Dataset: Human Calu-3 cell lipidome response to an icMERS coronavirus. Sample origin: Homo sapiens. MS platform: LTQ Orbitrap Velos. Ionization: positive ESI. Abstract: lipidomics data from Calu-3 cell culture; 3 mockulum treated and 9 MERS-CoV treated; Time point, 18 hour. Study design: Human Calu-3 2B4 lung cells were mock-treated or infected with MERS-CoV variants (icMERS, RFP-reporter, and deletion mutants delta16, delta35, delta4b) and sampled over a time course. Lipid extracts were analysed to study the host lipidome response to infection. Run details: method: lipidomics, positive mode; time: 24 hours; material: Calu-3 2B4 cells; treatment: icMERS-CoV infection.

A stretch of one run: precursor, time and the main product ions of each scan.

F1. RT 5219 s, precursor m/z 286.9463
213.1102=2|205.0441=4|177.0667=17|104.9917=100

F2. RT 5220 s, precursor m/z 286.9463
270.0713=12|269.0997=54|268.2103=12|259.1344=2|246.0122=3|245.0446=14|244.1378=10|241.2016=3|240.0485=3|231.1869=2|230.2065=2|228.8985=23|228.0341=5|227.1008=17|226.0682=6|225.0312=11|216.0783=2|215.1171=3|213.1265=5|210.1357=3|208.0223=3|207.0575=4|204.8424=30|202.0020=3|199.2352=3|198.0900=2|195.1255=3|189.0340=6|185.0663=5|177.0532=14|161.0223=3|155.0085=7|146.0252=2|141.1401=2|123.0525=4|104.9048=100

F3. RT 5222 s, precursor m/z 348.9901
340.2823=8|332.3316=9|331.2573=100|330.2858=27|313.3250=16|308.1338=5|307.0139=18|305.2318=20|303.3650=19|291.1523=35|290.0790=15|289.1721=39|288.2857=10|287.1854=10|277.2824=8|275.2801=6|266.9823=22|264.0831=6|261.1819=12|251.0280=6|247.1196=6|235.1407=9|234.1572=4|233.0822=5|209.1382=12|195.0480=14|191.2309=7|186.8641=6|184.9284=4|178.9643=13|174.9825=4|151.0996=6|149.0773=9|125.0343=5|123.0110=5|121.0793=5

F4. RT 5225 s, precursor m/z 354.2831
337.2709=36|336.2352=25|312.2713=5|311.2289=2|297.2159=2|296.2242=6|295.1790=5|294.2004=6|269.1638=5|267.1291=3|183.0395=2|175.0525=54|123.0475=2|102.9962=100

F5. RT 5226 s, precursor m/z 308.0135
290.2106=5|290.1737=31|279.9453=3|266.9883=100|248.1588=4|248.1246=4|224.9781=68|222.2419=3|216.9884=2|202.1573=5|202.1234=3|201.2519=3|195.0281=4|179.0997=3|179.0356=4|178.0283=4|164.1068=6|162.0052=3|123.0801=5|122.0948=4|109.1000=6|101.0545=3|95.0849=5

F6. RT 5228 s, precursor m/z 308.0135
299.1469=4|291.2785=56|290.2031=100|280.3468=11|272.2289=7|271.2980=7|266.9973=52|266.0424=16|265.1127=8|264.3000=7|262.1883=7|261.3056=7|252.2709=6|251.2084=9|250.1721=18|249.1272=14|248.2234=32|236.2695=6|235.2790=7|223.0167=6|219.2196=7|210.1747=5|209.0844=6|208.1721=4|192.1225=6|181.1541=7|179.0669=5|178.0854=20|177.1871=8|169.1174=6|168.1294=5|164.1230=5|163.1205=8|162.1292=4|149.0666=7|137.0461=7

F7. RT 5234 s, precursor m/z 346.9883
328.0202=17|286.9801=41|269.8551=18|222.1764=16|186.0681=17|173.1336=16|162.1065=15|144.9012=17|123.0796=23|115.9797=15|104.9920=100|91.0471=14

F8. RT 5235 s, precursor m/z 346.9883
330.2706=25|329.2554=100|319.1955=22|312.0931=6|311.2635=13|305.1145=12|303.1132=9|302.2049=7|301.2880=24|288.9515=39|287.0543=55|286.1681=6|285.3008=7|264.9230=18|262.2169=7|259.0873=5|249.1413=6|247.0878=11|241.2551=7|233.1688=5|222.2760=5|221.1416=5|220.1298=6|213.1856=5|210.9395=6|209.2370=6|207.0855=5|204.9131=5|203.0995=12|189.1081=5|186.9913=34|163.0150=6|137.0598=5|135.0721=5|123.0958=10|105.0650=5

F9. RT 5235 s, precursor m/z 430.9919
415.2596=2|344.6721=3|316.9253=6|312.2962=21|311.2934=75|264.9699=2|232.8552=2|218.7802=2|210.9501=6|208.9535=6|203.1781=2|189.0553=2|184.9864=3|178.1402=3|161.9060=2|148.0660=2|138.0911=2|127.1632=2|104.9918=26|98.9836=100

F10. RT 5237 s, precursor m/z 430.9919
414.3108=18|413.2710=67|412.3681=33|395.2377=11|389.2000=9|388.0648=8|387.1872=12|386.2740=5|385.2406=5|374.2869=4|373.1992=26|372.1822=7|371.1827=34|370.2520=6|357.2771=11|348.9691=56|347.2209=4|346.1799=13|343.0782=13|342.1436=8|341.1657=5|320.8628=98|318.9188=50|315.3430=6|311.3036=100|298.1926=6|287.0064=5|271.0901=4|268.9923=8|259.1589=9|255.2559=5|251.0467=6|237.0434=22|211.0210=7|208.9916=16|104.8694=21

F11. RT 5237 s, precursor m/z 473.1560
443.0403=4|417.2177=100|411.3182=7|385.2227=5|383.2679=5|361.1543=43|357.3039=5|296.9432=8|237.0822=62|217.0621=5|199.0424=5|195.0355=88|123.0436=4|116.9677=9|104.9913=10|103.0750=7

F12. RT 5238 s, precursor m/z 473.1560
464.2873=3|456.2340=9|455.4071=34|454.4944=9|437.2924=5|429.2774=2|417.2491=82|415.1801=13|414.2944=2|413.3438=13|412.7094=3|411.3970=4|410.0172=3|399.2371=4|397.3664=2|391.1735=11|389.0770=7|388.1707=8|385.3719=4|375.3004=2|370.9800=4|363.2235=3|361.3495=3|343.1256=3|341.3299=3|333.3009=2|325.2766=4|319.2687=2|313.2310=2|287.1233=3|285.1810=2|270.8192=2|237.0453=100|194.9762=12|102.9137=3

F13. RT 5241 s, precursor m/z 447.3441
431.2822=2|429.2810=7|389.2374=2|307.1476=38|289.0737=100|287.7486=3|148.9132=9|141.0266=81|99.0040=21|85.0297=25

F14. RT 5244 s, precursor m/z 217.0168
200.1320=11|199.0350=62|189.0646=4|177.0794=2|175.9465=4|175.0425=22|173.9912=2|173.0647=46|163.1011=3|161.1255=4|158.9669=3|157.9677=12|157.0293=100|155.0714=41|135.0008=4|129.0835=4|128.0948=2|115.0208=7|110.9557=5|59.0227=6

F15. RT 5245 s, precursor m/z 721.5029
705.6646=8|704.5001=27|703.5657=100|702.6363=41|686.7053=7|685.5911=13|684.7082=7|677.4811=7|676.7769=10|665.0419=8|663.8124=43|662.5190=22|661.4516=70|659.2790=15|647.6188=23|645.5693=8|640.0286=16|639.2422=32|637.1692=22|636.1675=28|604.4437=12|603.4020=8|597.5876=12|580.4894=8|565.4376=8|551.3884=9|533.4931=8|491.3315=7|485.3158=11|465.4078=10|463.4320=11|455.3202=7|437.2732=14|423.3735=7|377.1632=8|184.0839=30

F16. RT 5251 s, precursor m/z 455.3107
447.1917=12|446.2007=11|438.3896=21|437.3710=100|436.4329=7|419.2014=7|413.2455=11|411.0508=10|397.2861=40|395.2352=59|393.2979=7|383.2464=9|381.2798=23|377.2977=9|373.1455=57|371.1212=32|370.2261=13|367.2395=27|358.9478=14|353.1455=10|337.1595=9|329.2352=16|327.2321=9|325.1318=25|323.2221=11|315.1843=21|313.1715=7|307.2445=7|296.2436=7|295.2097=8|283.1393=7|273.0871=11|269.0118=10|267.1851=15|239.0728=8|193.1242=7

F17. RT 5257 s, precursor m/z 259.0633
244.0392=4|242.0807=18|241.1949=59|240.1419=10|231.1307=6|228.8409=12|228.0844=2|217.0158=100|214.1817=4|213.1567=7|212.0823=2|211.1322=7|203.1796=8|202.1709=8|201.0683=10|200.1161=11|199.1737=15|189.2360=2|187.1267=2|185.1384=5|177.0237=5|175.1416=4|173.9824=9|170.0948=4|165.1284=2|156.9920=38|155.1846=4|139.0541=3

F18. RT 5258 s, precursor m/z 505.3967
497.6061=5|496.8941=35|488.4436=31|487.4096=100|475.6835=4|469.3132=11|463.4221=7|462.2745=6|461.3939=9|460.5174=4|459.3908=8|447.1874=24|446.3240=7|445.2234=35|443.4710=11|439.3759=3|431.5069=6|429.4438=4|424.1744=9|422.9723=19|421.1490=11|419.9371=11|417.4782=9|411.2782=5|406.0618=4|403.4114=4|391.1681=5|381.3657=3|367.2053=7|361.3871=6|335.2092=4|329.1749=4|319.2299=4|317.0667=3|277.1452=4|269.0706=5

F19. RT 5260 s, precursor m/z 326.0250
266.9884=100|266.0052=36|224.9781=73|223.9774=14|222.9929=6

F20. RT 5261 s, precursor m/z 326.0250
309.2368=14|308.2194=31|307.3012=15|298.2777=3|291.2745=3|290.2490=5|289.2788=4|284.2301=3|283.2176=2|269.2708=2|268.2209=6|266.9654=28|265.9811=100|265.1728=10|263.2834=3|244.0940=5|241.1144=3|238.2125=3|207.1377=2|183.1393=3|181.0366=3|153.0238=2|109.0410=4

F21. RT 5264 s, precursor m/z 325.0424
308.2955=8|307.2334=83|306.2249=20|296.2928=3|289.2273=9|288.2833=2|283.2433=8|282.2036=4|279.2450=8|268.2619=3|267.1895=27|266.0808=24|265.0302=100|264.1266=9|263.2018=9|261.2503=5|253.1850=2|251.2069=7|249.2159=4|243.0062=11|237.0695=7|236.1382=3|233.2623=4|225.1262=3|211.1416=5|208.0904=2|199.1993=3|193.0233=8|181.0678=8|180.0485=3|179.0874=3|177.1870=2|169.0121=3|135.0779=2|123.0895=4|111.1182=3

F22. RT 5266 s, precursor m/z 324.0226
264.9861=100|264.0023=43|238.9993=5|222.9758=18

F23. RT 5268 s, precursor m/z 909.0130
892.9902=5|891.9535=26|891.0410=25|873.8950=5|868.6985=3|865.9510=4|864.2342=3|851.7409=5|850.9077=100|849.7593=84|848.7997=15|835.6295=4|827.1462=13|824.7847=21|823.7853=21|785.6603=3|746.6578=4|718.6732=4|714.8148=4|709.6287=5|703.9548=4|663.6030=3|661.8535=4|657.5310=5|653.7217=6|649.7125=10|637.6501=4|635.8201=9|627.6733=34|626.7572=21|625.6047=23|621.7237=3|607.6957=11|606.6339=3|599.6313=8|283.0265=6

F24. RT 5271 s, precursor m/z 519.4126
510.7878=10|503.1311=6|502.2882=30|501.3903=100|497.2978=5|491.4044=10|487.4784=9|483.4496=11|476.3210=7|473.4803=8|462.3762=7|461.2774=32|460.2333=17|459.2647=53|456.1914=6|449.3810=7|445.3430=10|437.0931=25|435.0759=16|434.1332=6|433.2534=9|431.4795=6|425.3561=6|419.3869=8|417.3073=10|391.3118=5|387.3665=6|375.3649=10|361.2032=6|355.0834=7|335.2853=6|333.1526=6|331.2443=5|313.1612=7|281.2744=9|181.0844=6

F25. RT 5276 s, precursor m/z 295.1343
278.1142=12|277.1634=100|276.3054=6|267.2274=6|259.2225=9|253.0952=7|252.1360=2|250.9242=3|249.0929=5|241.1972=2|239.1065=4|238.0705=2|237.0704=32|236.0766=5|235.1082=22|233.2171=2|231.2578=3|221.1209=6|220.1875=2|209.1442=2|207.1061=5|197.1958=2|195.0591=2|189.1372=3|179.0028=16|177.1255=6|167.0677=5|165.0909=4|159.1125=3|137.0065=3|135.0457=2|125.0426=2|122.9188=8|113.1297=2|99.0978=2

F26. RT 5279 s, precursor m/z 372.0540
315.0099=30|314.0013=3|283.2619=4|228.9006=100|138.9922=2|120.9813=2|104.9918=6

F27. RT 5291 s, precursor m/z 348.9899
332.3423=8|331.3015=100|330.2765=14|324.8379=5|313.1464=6|307.1752=12|306.1995=9|305.1932=15|303.2367=4|293.2514=3|291.1570=17|290.2046=8|289.1465=22|288.1671=10|287.2683=4|266.9848=25|264.9934=4|261.1463=9|252.1487=4|249.1144=3|247.0200=5|237.1963=5|235.1714=5|220.1768=4|219.0914=3|209.1118=4|205.1021=4|203.1114=5|195.1024=7|189.1095=8|187.2062=11|178.1375=3|177.0395=5|143.0255=3|132.9984=4|123.0347=4

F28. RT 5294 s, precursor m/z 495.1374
439.2016=36|383.1398=10|259.0639=100

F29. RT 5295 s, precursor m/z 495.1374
478.3564=3|477.4938=20|476.5172=6|459.4779=3|453.3066=2|451.2888=3|439.2110=81|437.1968=7|436.3654=2|435.3836=6|434.6570=6|413.2692=9|410.1422=4|393.3744=3|383.2391=3|267.0282=2|259.0277=100|239.0391=2

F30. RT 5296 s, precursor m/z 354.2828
338.2629=2|337.3408=36|336.2834=26|318.2528=3|312.2777=2|310.1143=2|297.1465=4|296.1916=3|295.2713=5|294.2746=6|279.2470=2|270.0145=2|268.9916=7|267.2113=3|183.0699=2|175.0614=53|103.0082=100

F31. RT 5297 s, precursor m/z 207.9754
191.0166=88|190.0708=100|189.2122=10|180.1675=36|173.1146=9|166.9923=15|166.1080=74|165.1736=25|164.0881=4|163.1075=4|162.0535=23|152.0474=15|151.1284=17|138.0938=12|137.1622=12|136.0781=5|125.1126=6|122.9836=14|122.0917=2|108.0495=5|84.0063=2|63.0396=2

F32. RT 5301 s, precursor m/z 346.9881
298.9511=19|286.9811=32|277.6945=22|267.3268=22|258.2078=18|184.9845=29|104.9915=100|90.9998=18

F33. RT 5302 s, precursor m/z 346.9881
330.2558=7|329.3201=100|328.2480=16|319.3383=8|315.1492=6|311.3101=10|304.9500=31|304.1182=6|303.1905=11|301.3613=5|291.1646=6|289.0695=47|287.0716=52|286.3560=7|285.2091=12|284.1836=6|275.1679=11|273.1274=14|271.2036=6|264.9903=23|262.8972=8|262.1020=9|259.1891=14|245.1974=6|235.2386=5|233.0906=7|209.1255=7|207.0363=14|203.1557=8|197.0639=12|187.0249=31|177.0973=6|165.0526=8|161.0070=9|123.1020=6|95.1273=8

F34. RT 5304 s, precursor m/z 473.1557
470.2214=4|467.3448=4|417.2176=74|373.2410=4|363.7540=4|363.1323=5|362.7502=4|361.1558=63|320.9695=6|309.0080=4|308.7460=4|305.0959=6|296.9418=11|255.1127=4|237.0820=28|207.9663=5|195.0354=100|180.0081=4|145.8291=4|123.0793=4|116.9677=11|104.9915=6|103.0750=6|95.0132=4

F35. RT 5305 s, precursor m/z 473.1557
465.1703=5|464.1458=2|456.3130=6|455.4033=25|454.6761=8|445.3665=3|428.9378=3|417.2873=71|416.4849=4|415.1725=11|413.9323=4|413.0444=14|409.1352=2|400.1737=3|399.3028=3|395.3850=3|391.1718=10|389.0354=3|388.1462=7|387.3672=4|361.3662=3|357.0896=7|337.2206=2|313.3172=2|291.1960=3|287.2069=3|267.1807=2|237.0820=100|195.0765=5

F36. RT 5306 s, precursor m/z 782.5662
765.7358=2|764.5983=5|724.5766=12|723.5367=100|722.5616=4|697.3115=2|600.6578=3|599.5300=16|537.4460=3|523.4883=3|509.5602=4

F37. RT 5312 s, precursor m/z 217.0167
199.1337=42|198.0967=3|189.1491=4|176.0037=7|174.9972=8|174.0533=4|173.1128=33|161.1222=4|158.0746=5|157.0244=100|156.1087=4|154.9419=40|135.0874=4|133.0751=3|129.9705=4|128.9792=5|119.0391=4|115.0744=7|114.0895=7|110.9886=3|97.0188=3|55.0508=2

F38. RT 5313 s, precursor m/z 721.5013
712.7987=24|704.5897=32|703.7833=100|703.0589=59|691.9040=16|691.1481=10|689.6948=10|685.6040=26|679.5642=20|678.4050=12|677.5522=12|676.9055=17|663.7176=46|662.6667=27|661.7998=58|660.8958=29|659.7095=10|658.4162=16|647.5832=20|645.6227=11|640.3105=14|639.4514=47|636.7486=24|635.7237=12|597.5571=13|581.1271=12|579.5468=11|577.7402=10|574.7184=10|543.5479=11|538.6083=10|537.6674=21|491.4572=11|485.4862=11|397.4024=17|184.1270=16

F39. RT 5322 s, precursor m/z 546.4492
538.0168=5|530.4218=3|529.4493=100|528.4578=55|511.5510=4|510.8759=3|505.0717=6|503.2407=3|502.2785=10|500.5364=4|490.7040=4|489.3500=12|488.2645=16|487.2473=17|486.3836=21|485.4658=5|484.6830=6|472.9498=6|465.3163=7|464.1037=9|462.2164=7|461.1714=13|459.4344=3|447.3736=19|446.6797=3|443.0807=4|431.4256=4|430.3390=4|413.4132=3|406.2137=4|403.3111=4|398.2146=3|334.2573=3|291.3337=3|259.2187=3|205.1075=3

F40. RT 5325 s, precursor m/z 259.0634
242.1610=14|241.1304=100|217.0052=100|216.0331=4|215.1310=18|213.1696=38|212.1350=3|201.0334=20|200.0165=7|199.1375=25|198.1319=8|196.1501=3|189.1949=3|185.1349=4|183.9203=2|181.0591=2|180.0934=3|177.0493=23|176.0571=6|175.1074=6|173.0110=3|172.1945=8|163.0034=5|159.0351=4|156.8649=48|155.0392=4|153.0040=3|149.1057=15|147.1492=4|134.0200=2|133.0384=15|116.9615=4|113.0270=5|99.0841=3|95.0887=4
